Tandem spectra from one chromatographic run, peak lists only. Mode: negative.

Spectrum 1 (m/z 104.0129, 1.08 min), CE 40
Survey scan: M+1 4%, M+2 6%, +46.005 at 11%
ions = {104.0129: 100, 61.9885: 7, 86.7853: 4, 95.4713: 4}

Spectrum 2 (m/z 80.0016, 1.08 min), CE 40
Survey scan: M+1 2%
ions = {80.0016: 100, 79.9571: 4}

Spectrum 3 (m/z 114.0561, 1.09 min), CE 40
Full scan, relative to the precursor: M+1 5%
ions = {114.0561: 100, 52.5705: 5}

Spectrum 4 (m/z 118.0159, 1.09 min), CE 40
ions = {118.0159: 100, 90.0098: 35, 100.9258: 27, 74.0249: 11, 66.0100: 9}

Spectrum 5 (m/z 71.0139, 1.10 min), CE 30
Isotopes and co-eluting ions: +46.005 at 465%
ions = {71.0139: 100}

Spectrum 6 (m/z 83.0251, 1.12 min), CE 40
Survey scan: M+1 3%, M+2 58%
ions = {83.0251: 100, 56.3859: 7}

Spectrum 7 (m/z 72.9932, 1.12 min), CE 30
ions = {72.9933: 100, 68.3849: 14}

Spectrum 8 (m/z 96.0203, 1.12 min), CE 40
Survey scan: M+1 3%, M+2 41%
ions = {96.0204: 100, 54.2111: 2}

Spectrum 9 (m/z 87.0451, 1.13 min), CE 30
ions = {87.0454: 100, 78.7521: 20}

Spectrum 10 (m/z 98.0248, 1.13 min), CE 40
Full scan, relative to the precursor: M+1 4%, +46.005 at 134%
ions = {98.0247: 100, 50.7318: 8}

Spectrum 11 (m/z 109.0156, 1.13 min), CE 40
ions = {109.0156: 100, 67.0302: 9}

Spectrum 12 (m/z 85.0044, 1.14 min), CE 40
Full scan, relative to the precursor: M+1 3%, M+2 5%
ions = {53.8777: 100, 53.6174: 91, 81.4262: 89}

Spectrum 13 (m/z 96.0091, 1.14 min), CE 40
ions = {96.0091: 100, 88.9818: 12, 67.7335: 11}

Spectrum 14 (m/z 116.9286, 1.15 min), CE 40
ions = {90.0096: 100, 100.9259: 79, 66.0098: 23, 74.0247: 22}

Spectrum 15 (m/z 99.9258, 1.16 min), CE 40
ions = {99.9257: 100, 71.3743: 6, 65.4970: 6, 68.5056: 6}

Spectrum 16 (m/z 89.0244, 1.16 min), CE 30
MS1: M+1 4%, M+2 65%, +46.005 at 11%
ions = {89.0245: 100, 86.0017: 6}

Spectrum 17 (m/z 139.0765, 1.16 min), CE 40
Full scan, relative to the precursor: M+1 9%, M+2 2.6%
ions = {139.0766: 100, 68.1270: 2}

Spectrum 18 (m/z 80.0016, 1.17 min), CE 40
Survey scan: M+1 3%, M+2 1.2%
ions = {80.0016: 100, 63.2917: 3, 68.0360: 3, 52.4455: 3}

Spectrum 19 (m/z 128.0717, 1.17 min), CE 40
ions = {99.9944: 100, 54.0170: 34}

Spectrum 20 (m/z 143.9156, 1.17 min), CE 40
ions = {61.9884: 100, 99.9258: 18, 117.0210: 4}

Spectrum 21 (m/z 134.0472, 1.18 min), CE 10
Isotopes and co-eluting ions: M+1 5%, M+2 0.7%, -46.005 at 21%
ions = {134.0473: 100, 107.0366: 1}

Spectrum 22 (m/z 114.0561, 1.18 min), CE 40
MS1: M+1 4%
ions = {114.0562: 100, 97.9310: 8, 68.4932: 7, 57.8087: 7, 91.6836: 6, 57.9527: 5}

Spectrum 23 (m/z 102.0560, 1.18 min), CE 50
ions = {61.9885: 100, 102.0566: 46, 51.4092: 39, 67.1854: 28, 81.5069: 27}

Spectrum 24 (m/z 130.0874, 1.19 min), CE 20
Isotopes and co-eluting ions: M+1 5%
ions = {130.0873: 100, 61.9884: 11}

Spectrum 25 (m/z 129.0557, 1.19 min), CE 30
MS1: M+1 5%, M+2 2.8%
ions = {129.0563: 100, 95.0262: 27}

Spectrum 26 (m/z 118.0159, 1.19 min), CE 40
ions = {118.0157: 100, 90.0097: 30, 100.9258: 29, 74.0249: 11, 66.0098: 8, 64.0070: 4}

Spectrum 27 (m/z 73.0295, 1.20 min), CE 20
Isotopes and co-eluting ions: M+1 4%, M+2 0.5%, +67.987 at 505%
ions = {61.6578: 100}

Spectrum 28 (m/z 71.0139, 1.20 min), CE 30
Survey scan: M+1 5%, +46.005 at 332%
ions = {71.0140: 100, 54.9777: 18}

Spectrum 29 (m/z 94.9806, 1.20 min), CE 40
ions = {76.9702: 100, 94.9806: 81, 68.0142: 12}

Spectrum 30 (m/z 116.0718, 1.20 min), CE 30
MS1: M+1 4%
ions = {116.0717: 100, 99.9258: 20}

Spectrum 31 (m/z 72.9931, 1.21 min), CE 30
ions = {73.0295: 100, 72.9934: 7}

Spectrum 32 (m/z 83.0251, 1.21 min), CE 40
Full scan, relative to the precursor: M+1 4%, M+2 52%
ions = {83.0252: 100, 50.9427: 7, 54.2485: 6}

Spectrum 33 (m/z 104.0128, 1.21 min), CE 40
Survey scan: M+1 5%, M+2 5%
ions = {104.0128: 100, 61.9885: 10, 78.3561: 5}

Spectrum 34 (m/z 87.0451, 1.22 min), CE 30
ions = {87.0456: 100, 50.7096: 31, 53.9545: 31, 62.1173: 29, 69.8346: 27}

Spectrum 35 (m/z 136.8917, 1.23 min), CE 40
ions = {136.8918: 100, 93.0346: 7, 93.0460: 5, 66.0099: 4, 131.8784: 3}

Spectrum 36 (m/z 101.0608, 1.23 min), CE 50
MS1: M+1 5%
ions = {101.0610: 100, 59.0137: 6}

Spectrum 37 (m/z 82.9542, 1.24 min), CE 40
ions = {82.9542: 100, 68.0016: 3}

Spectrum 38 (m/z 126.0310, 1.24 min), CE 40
ions = {126.0308: 100, 107.7885: 17, 50.5514: 16, 54.4296: 16, 73.8953: 15}

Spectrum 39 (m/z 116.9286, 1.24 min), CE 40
ions = {100.9258: 100, 74.0247: 30, 90.0099: 29}

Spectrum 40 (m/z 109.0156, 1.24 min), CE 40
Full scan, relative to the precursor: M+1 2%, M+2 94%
ions = {109.0155: 100, 67.0305: 7, 70.0740: 6, 66.0098: 6}

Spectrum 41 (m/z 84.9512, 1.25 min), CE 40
ions = {84.9511: 100, 57.9934: 14}

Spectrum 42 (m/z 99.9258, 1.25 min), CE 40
ions = {99.9258: 100, 54.8952: 7, 76.3872: 7}

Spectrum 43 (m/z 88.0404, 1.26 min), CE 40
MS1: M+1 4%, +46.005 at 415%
ions = {88.0404: 100, 51.3989: 5}

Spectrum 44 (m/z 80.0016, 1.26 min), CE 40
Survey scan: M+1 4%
ions = {80.0016: 100, 64.2376: 2}

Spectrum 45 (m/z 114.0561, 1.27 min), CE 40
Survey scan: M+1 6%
ions = {114.0560: 100, 77.7308: 5, 93.2690: 5}

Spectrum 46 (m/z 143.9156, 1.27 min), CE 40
ions = {61.9884: 100, 99.9258: 19, 117.0207: 4}

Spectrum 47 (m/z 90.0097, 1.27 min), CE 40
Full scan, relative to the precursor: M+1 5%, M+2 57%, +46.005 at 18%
ions = {90.0098: 100, 63.7351: 8}

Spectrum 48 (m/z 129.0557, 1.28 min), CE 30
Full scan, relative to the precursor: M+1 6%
ions = {129.0558: 100, 99.7794: 38}

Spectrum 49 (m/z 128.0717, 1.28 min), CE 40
ions = {99.9945: 100}

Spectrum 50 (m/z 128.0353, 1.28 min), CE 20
ions = {128.0354: 100, 124.9824: 4}

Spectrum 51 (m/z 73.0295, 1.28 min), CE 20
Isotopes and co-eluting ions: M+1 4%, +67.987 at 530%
ions = {57.9935: 100}

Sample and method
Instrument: Thermo Orbitrap Exploris 120
Run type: pooled QC
Run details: material: Tumor cells; chromatography: HILIC; Atlantis Premier BEH Z-HILIC Column (2.1 × 100 mm, 1.7 μm)
Title: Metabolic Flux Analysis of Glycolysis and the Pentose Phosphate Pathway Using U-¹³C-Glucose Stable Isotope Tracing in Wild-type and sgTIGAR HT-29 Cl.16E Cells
